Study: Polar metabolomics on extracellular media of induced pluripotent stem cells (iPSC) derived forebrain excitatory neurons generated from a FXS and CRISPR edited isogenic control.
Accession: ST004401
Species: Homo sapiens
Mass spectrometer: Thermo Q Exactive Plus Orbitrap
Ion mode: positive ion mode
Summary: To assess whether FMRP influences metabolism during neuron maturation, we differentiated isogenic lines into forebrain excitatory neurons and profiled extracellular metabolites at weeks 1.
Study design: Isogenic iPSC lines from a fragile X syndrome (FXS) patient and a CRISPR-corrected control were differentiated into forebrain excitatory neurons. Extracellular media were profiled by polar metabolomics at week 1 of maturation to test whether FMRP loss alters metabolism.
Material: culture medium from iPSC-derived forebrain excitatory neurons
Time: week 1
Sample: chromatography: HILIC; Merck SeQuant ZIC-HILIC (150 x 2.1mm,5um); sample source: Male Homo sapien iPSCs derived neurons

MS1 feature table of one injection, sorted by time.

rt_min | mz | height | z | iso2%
5.61 | 88.075 | 2.2e5 | - | -
5.61 | 79.477 | 1.8e5 | - | -
5.63 | 221.095 | 3.7e5 | - | -
5.63 | 119.300 | 2.8e5 | - | -
5.66 | 299.043 | 4.2e5 | - | -
5.66 | 242.098 | 3.3e5 | - | -
5.66 | 136.022 | 1.8e5 | - | -
5.68 | 132.151 | 3.4e5 | - | -
5.70 | 155.118 | 2.8e5 | - | -
5.73 | 239.151 | 3.5e5 | - | -
5.75 | 319.116 | 3.2e5 | - | -
5.75 | 237.091 | 2.3e5 | - | -
5.80 | 132.089 | 4.1e5 | - | -
5.80 | 678.290 | 2.6e5 | - | -
5.80 | 70.074 | 2.5e5 | - | -
5.80 | 977.382 | 1.5e5 | - | -
5.82 | 132.121 | 2.6e5 | - | -
5.82 | 105.057 | 1.7e5 | - | -
5.85 | 535.120 | 4.0e5 | - | -
5.85 | 190.075 | 3.2e5 | - | -
5.85 | 99.091 | 3.0e5 | - | -
5.85 | 278.065 | 2.9e5 | - | -
5.85 | 132.092 | 2.8e5 | - | -
5.85 | 151.057 | 2.4e5 | - | -
5.87 | 678.792 | 3.0e5 | - | -
5.87 | 134.031 | 1.9e5 | - | -
5.87 | 179.064 | 1.8e5 | - | -
5.87 | 200.164 | 1.8e5 | - | -
5.89 | 409.211 | 2.6e5 | - | -
5.89 | 189.067 | 2.2e5 | - | -
5.89 | 106.049 | 2.0e5 | - | -
5.92 | 151.058 | 1.9e5 | - | -
5.92 | 143.073 | 1.8e5 | - | -
5.92 | 327.206 | 1.8e5 | - | -
5.92 | 142.065 | 1.7e5 | - | -
5.92 | 148.043 | 1.4e5 | - | -
5.92 | 514.313 | 1.1e5 | - | -
5.94 | 206.094 | 3.2e5 | - | -
5.94 | 710.274 | 2.2e5 | - | -
5.94 | 121.084 | 2.0e5 | - | -
5.94 | 174.128 | 1.9e5 | - | -
5.96 | 521.170 | 3.5e5 | 1 | -
5.96 | 160.076 | 2.1e5 | - | -
5.96 | 150.052 | 1.8e5 | - | -
5.96 | 214.099 | 1.7e5 | - | -
5.96 | 119.069 | 1.7e5 | - | -
5.96 | 465.165 | 1.6e5 | - | -
5.96 | 273.159 | 1.4e5 | - | -
5.96 | 255.101 | 1.2e5 | - | -
5.96 | 118.082 | 1.1e5 | - | -
5.96 | 169.134 | 1.1e5 | - | -
5.96 | 409.186 | 1.0e5 | - | -
5.96 | 201.087 | 7.4e4 | - | -
5.96 | 240.142 | 5.6e4 | - | -
5.96 | 97.040 | 5.5e4 | - | -
5.99 | 227.079 | 4.4e5 | - | -
5.99 | 279.059 | 3.1e5 | - | -
5.99 | 182.085 | 2.6e5 | - | -
5.99 | 781.248 | 2.2e5 | - | -
5.99 | 223.075 | 2.0e5 | - | -
5.99 | 236.082 | 2.0e5 | - | -
5.99 | 127.123 | 1.8e5 | - | -
5.99 | 241.154 | 1.8e5 | - | -
5.99 | 132.117 | 1.5e5 | - | -
5.99 | 135.092 | 1.5e5 | - | -
5.99 | 188.096 | 1.5e5 | - | -
5.99 | 158.154 | 1.3e5 | - | -
5.99 | 237.196 | 1.2e5 | - | -
5.99 | 369.216 | 1.1e5 | - | -
5.99 | 428.149 | 1.0e5 | - | -
5.99 | 188.045 | 9.1e4 | - | -
5.99 | 148.087 | 9.0e4 | - | -
5.99 | 472.162 | 8.6e4 | - | -
6.01 | 130.065 | 3.8e5 | - | -
6.01 | 543.150 | 2.9e5 | - | -
6.01 | 195.121 | 1.7e5 | - | -
6.01 | 803.230 | 1.1e5 | - | -
6.01 | 231.113 | 9.8e4 | - | -
6.01 | 122.097 | 9.4e4 | - | -
6.01 | 754.238 | 9.4e4 | - | -
6.01 | 280.122 | 9.1e4 | - | -
6.01 | 114.055 | 8.5e4 | - | -
6.01 | 84.045 | 5.5e4 | - | -
6.01 | 149.060 | 4.7e4 | - | -
6.01 | 165.139 | 4.6e4 | - | -
6.04 | 540.220 | 3.9e5 | 1 | -
6.04 | 249.061 | 3.5e5 | 1 | -
6.04 | 389.132 | 3.0e5 | - | -
6.04 | 418.112 | 2.4e5 | - | -
6.04 | 253.129 | 1.7e5 | - | -
6.04 | 152.082 | 1.0e5 | - | -
6.04 | 342.169 | 1.0e5 | - | -
6.04 | 487.147 | 9.6e4 | - | -
6.04 | 180.102 | 9.1e4 | - | -
6.04 | 170.118 | 8.1e4 | - | -
6.06 | 89.080 | 1.4e5 | - | -
6.06 | 212.105 | 1.2e5 | - | -
6.06 | 93.045 | 1.0e5 | - | -
6.06 | 134.071 | 9.5e4 | - | -
6.06 | 170.081 | 8.2e4 | - | -
